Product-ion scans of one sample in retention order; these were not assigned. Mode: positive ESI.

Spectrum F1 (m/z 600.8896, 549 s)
strong (>30%): 311.2922
medium (5-30%): 89.0599 309.2784 312.2951
weak (<5%): 133.0853

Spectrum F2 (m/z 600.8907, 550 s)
strong (>30%): 311.2928
medium (5-30%): 133.0835 309.2754 312.2971

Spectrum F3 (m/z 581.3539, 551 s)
strong (>30%): 311.2921 581.3549
medium (5-30%): 312.2959
weak (<5%): 95.0866 133.0840 309.2773 313.3055

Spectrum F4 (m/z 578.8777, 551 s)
strong (>30%): 311.2920
medium (5-30%): 89.0600 133.0841 309.2767 312.2965

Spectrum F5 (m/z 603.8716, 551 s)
strong (>30%): 309.2760 311.2920 603.8704
medium (5-30%): 133.0851 310.2820 312.2637 312.2975 313.2987
weak (<5%): 111.1165 423.3521 600.4982 601.4246

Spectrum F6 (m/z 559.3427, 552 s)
strong (>30%): 311.2917 559.3406
medium (5-30%): 312.2949
weak (<5%): 309.2771 313.2986

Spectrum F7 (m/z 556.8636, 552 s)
strong (>30%): 311.2925
medium (5-30%): 133.0862 312.2943
weak (<5%): 309.2729

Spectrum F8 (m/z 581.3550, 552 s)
strong (>30%): 311.2933 581.3558
medium (5-30%): 133.0848 309.2776 310.2792 312.2952
weak (<5%): 166.0903 177.1129 377.2107

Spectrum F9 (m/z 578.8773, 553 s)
strong (>30%): 311.2918
medium (5-30%): 133.0839 177.1085 309.2780 312.2957

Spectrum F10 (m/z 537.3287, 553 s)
strong (>30%): 311.2918 537.3284
medium (5-30%): 312.2981
weak (<5%): 133.0861 309.2768 391.1981

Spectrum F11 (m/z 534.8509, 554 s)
strong (>30%): 311.2933
medium (5-30%): 133.0842 165.0888 312.2959
weak (<5%): 89.0587 309.2780

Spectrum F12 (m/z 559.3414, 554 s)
strong (>30%): 311.2931 312.2950 559.3415
medium (5-30%): 89.0588 133.0850 309.2772
weak (<5%): 177.1128

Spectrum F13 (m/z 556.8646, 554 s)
strong (>30%): 311.2926
medium (5-30%): 89.0598 133.0857 309.2782 312.2949
weak (<5%): 144.0774

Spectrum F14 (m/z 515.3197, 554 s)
strong (>30%): 311.2924 515.3157
medium (5-30%): 312.2947
weak (<5%): 89.0597 133.0856 165.0880 309.2764

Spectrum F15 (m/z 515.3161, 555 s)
strong (>30%): 311.2928 515.3153
medium (5-30%): 165.0898 175.1427 312.2944
weak (<5%): 191.1391 309.2834

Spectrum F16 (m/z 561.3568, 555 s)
strong (>30%): 311.2926 561.3568
medium (5-30%): 309.2753 312.2940 559.3412
weak (<5%): 133.0878 559.8449

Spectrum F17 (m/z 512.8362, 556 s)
strong (>30%): 311.2901
medium (5-30%): 144.0780 155.0997 165.0882 312.2985

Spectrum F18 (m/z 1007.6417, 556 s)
strong (>30%): 309.2780 311.2933 1007.6436
medium (5-30%): 89.0604 133.0845 177.1109 199.1322 306.2755 307.2614 310.2805 312.2952 323.2557 355.3189 989.6910
weak (<5%): 137.0577 283.2633 308.2939 325.2723 1005.6125

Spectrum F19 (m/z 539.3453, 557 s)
strong (>30%): 311.2926 539.3447
medium (5-30%): 312.2957 537.3303
weak (<5%): 309.2772 313.3026 537.8302

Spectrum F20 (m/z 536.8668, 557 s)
strong (>30%): 311.2931
medium (5-30%): 282.2791 312.2968
weak (<5%): 133.0851 421.2392

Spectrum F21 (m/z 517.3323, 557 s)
strong (>30%): 311.2925 517.3318
medium (5-30%): 165.0884 312.2950
weak (<5%): 175.1452

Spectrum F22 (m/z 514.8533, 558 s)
strong (>30%): 311.2918
medium (5-30%): 133.0850 165.0887 312.2957 377.2090
weak (<5%): 175.1433

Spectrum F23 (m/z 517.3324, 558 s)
strong (>30%): 311.2925 517.3307
medium (5-30%): 165.0906 175.1406 309.2766 312.2974
weak (<5%): 166.0930

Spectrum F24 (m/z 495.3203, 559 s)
strong (>30%): 311.2943 495.3181
medium (5-30%): 312.2972
weak (<5%): 133.0866 313.3070

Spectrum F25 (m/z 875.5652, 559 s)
strong (>30%): 875.5667
medium (5-30%): 311.2919
weak (<5%): 89.0587 133.0857 165.0900 177.1109 184.0723 199.1315 215.1245 283.9950 305.9767 307.2617 308.2661 309.2737 310.2812 312.2956 313.2983 323.2563 713.4364 872.6138 873.5397 873.7272

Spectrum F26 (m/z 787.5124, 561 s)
strong (>30%): 184.0722 787.5151
weak (<5%): 784.5771

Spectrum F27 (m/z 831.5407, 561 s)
strong (>30%): 311.2928 831.5380
medium (5-30%): 133.0858 177.1091 184.0726 199.1301 307.2592 309.2758 312.2986 313.2967 645.5706 829.0301
weak (<5%): 355.3235 829.5562

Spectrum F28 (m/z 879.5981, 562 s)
strong (>30%): 879.5982
medium (5-30%): 309.2778 311.2930 312.2966
weak (<5%): 89.0609 133.0859 177.1115 199.1305 305.9788 307.2585 310.2816 313.2990 337.3100 858.6187 875.5687 875.6486 876.5684 876.6382 877.5888

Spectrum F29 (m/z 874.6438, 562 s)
strong (>30%): 311.2933
medium (5-30%): 133.0853 177.1108 309.2768 312.2962 874.6443
weak (<5%): 89.0611 184.0738

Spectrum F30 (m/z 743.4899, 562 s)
strong (>30%): 743.4885
medium (5-30%): 199.1323 309.2775 603.5343 604.5397
weak (<5%): 89.0609 133.0865 200.1382 306.2809 307.2678 308.2918 310.2802 311.2914 313.2952 323.2608

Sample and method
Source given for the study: food metagenome
Mass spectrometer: maXis
Study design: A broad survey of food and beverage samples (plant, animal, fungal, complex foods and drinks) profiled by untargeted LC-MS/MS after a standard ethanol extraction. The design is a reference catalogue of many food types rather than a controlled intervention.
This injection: extract: ethanol-water (9:1); setting: liquid; food category: beverage_nonalcoholic; method: C18 reverse phase UHPLC, ESI positive, Bruker maXis impact HD; material: beverage
Study: GFOP - Food - Beverage - Data set 1
Accession: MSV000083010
